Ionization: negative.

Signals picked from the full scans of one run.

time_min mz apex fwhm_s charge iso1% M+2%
13.91 896.502 5.1e0 3 - - -
13.91 146.926 4.3e0 4 - - -
13.93 144.921 1.5e1 5 - - -
13.93 741.495 1.3e1 3 - - -
13.94 112.985 1.7e1 11 - - -
13.94 102.940 1.0e1 5 - - -
13.95 190.864 4.3e0 4 - - -
13.96 681.457 1.1e1 5 - - -
13.96 290.785 5.4e0 5 - - -
13.96 343.737 3.0e0 4 - - -
13.97 174.862 1.5e1 5 - - -
13.97 982.429 3.0e0 4 - - -
13.98 170.836 3.6e1 8 - - -
13.98 137.010 1.9e1 11 - - -
13.98 486.295 1.4e1 4 - - -
13.98 713.195 1.3e1 3 - - -
13.98 128.932 5.1e0 3 - - -
13.99 101.934 1.3e1 5 - - -
14.00 172.834 2.9e1 17 - - -
14.00 183.014 1.2e1 3 - - -
14.00 123.906 7.1e0 5 - - -
14.00 112.981 6.5e0 3 - - -
14.00 1050.346 3.0e0 4 - - -
14.00 174.869 2.0e1 3 - - -
14.00 739.481 5.1e0 4 - - -
14.01 125.931 1.7e1 6 - - -
14.01 300.876 8.1e0 6 - - -
14.02 197.811 1.4e1 11 - - -
14.02 518.983 7.1e0 3 - - -
14.02 354.199 3.0e0 5 - - -
14.03 118.932 1.4e1 3 - - -
14.03 162.839 1.3e1 3 - - -
14.05 136.894 3.2e1 8 - - -
14.05 325.193 3.0e1 8 - - -
14.05 429.289 1.0e1 5 - - -
14.06 160.851 9.8e0 6 - - -
14.06 135.900 8.8e0 4 - - -
14.06 743.490 8.1e0 7 - - -
14.07 199.859 3.4e1 2 - - -
14.07 815.494 1.1e1 6 - - -
14.07 311.181 8.1e0 3 - - -
14.08 137.008 1.8e1 5 - - -
14.10 542.740 8.1e0 4 - - -
14.10 706.456 6.1e0 3 - - -
14.11 353.204 1.5e1 3 - - -
14.11 112.986 1.1e1 6 - - -
14.11 405.271 3.6e1 14 - - -
14.11 308.763 1.1e1 4 - - -
14.11 925.242 9.3e0 4 - - -
14.11 816.516 7.1e0 4 - - -
14.11 195.861 5.1e0 8 - - -
14.12 184.861 9.1e0 6 - - -
14.12 172.866 8.1e0 5 - - -
14.12 138.898 7.1e0 3 - - -
14.12 163.872 4.1e0 6 - - -
14.13 216.857 1.9e1 4 - - -
14.13 174.866 1.3e1 4 - - -
14.14 485.283 2.4e1 3 - - -
14.14 125.928 2.0e1 5 - - -
14.14 705.457 1.7e1 3 - - -
14.14 465.319 7.1e0 5 - - -
14.14 132.921 5.5e0 2 - - -
14.14 120.900 5.2e0 3 - - -
14.14 475.780 3.0e0 5 - - -
14.15 112.991 1.4e1 6 - - -
14.15 272.795 5.1e0 5 - - -
14.16 325.185 3.0e1 3 - - -
14.16 114.938 2.2e1 11 - - -
14.16 132.875 5.5e0 7 - - -
14.18 113.930 1.4e1 9 - - -
14.18 153.874 5.1e0 5 - - -
14.18 343.730 3.0e0 6 - - -
14.19 180.859 8.5e0 7 - - -
14.19 125.878 7.1e0 8 - - -
14.20 118.931 1.3e1 6 - - -
14.20 141.931 4.1e0 5 - - -
14.21 168.840 2.6e1 20 - - -
14.21 144.923 2.2e1 11 - - -
14.21 638.172 5.1e0 6 - - -
14.22 741.481 1.4e1 2 - - -
14.22 126.935 5.6e0 4 - - -
14.22 705.463 9.1e0 2 - - -
14.23 136.898 1.8e1 6 - - -
14.23 159.879 1.2e1 6 - - -
14.23 180.868 1.0e1 7 - - -
14.23 760.493 5.1e0 6 - - -
14.23 411.249 4.1e0 3 - - -
14.23 675.422 3.0e0 5 - - -
14.24 270.865 7.1e0 5 - - -
14.24 141.931 4.1e0 5 - - -
14.24 132.902 2.8e0 5 - - -
14.26 126.929 6.1e0 5 - - -
14.26 161.877 4.1e0 5 - - -
14.27 405.279 4.1e1 10 - - -
14.28 125.932 2.0e1 4 - - -
14.28 300.881 6.1e0 4 - - -
14.28 542.714 5.1e0 4 - - -
14.29 163.867 9.1e0 5 - - -
14.29 123.903 7.1e0 11 - - -
14.30 486.295 1.5e1 3 - - -
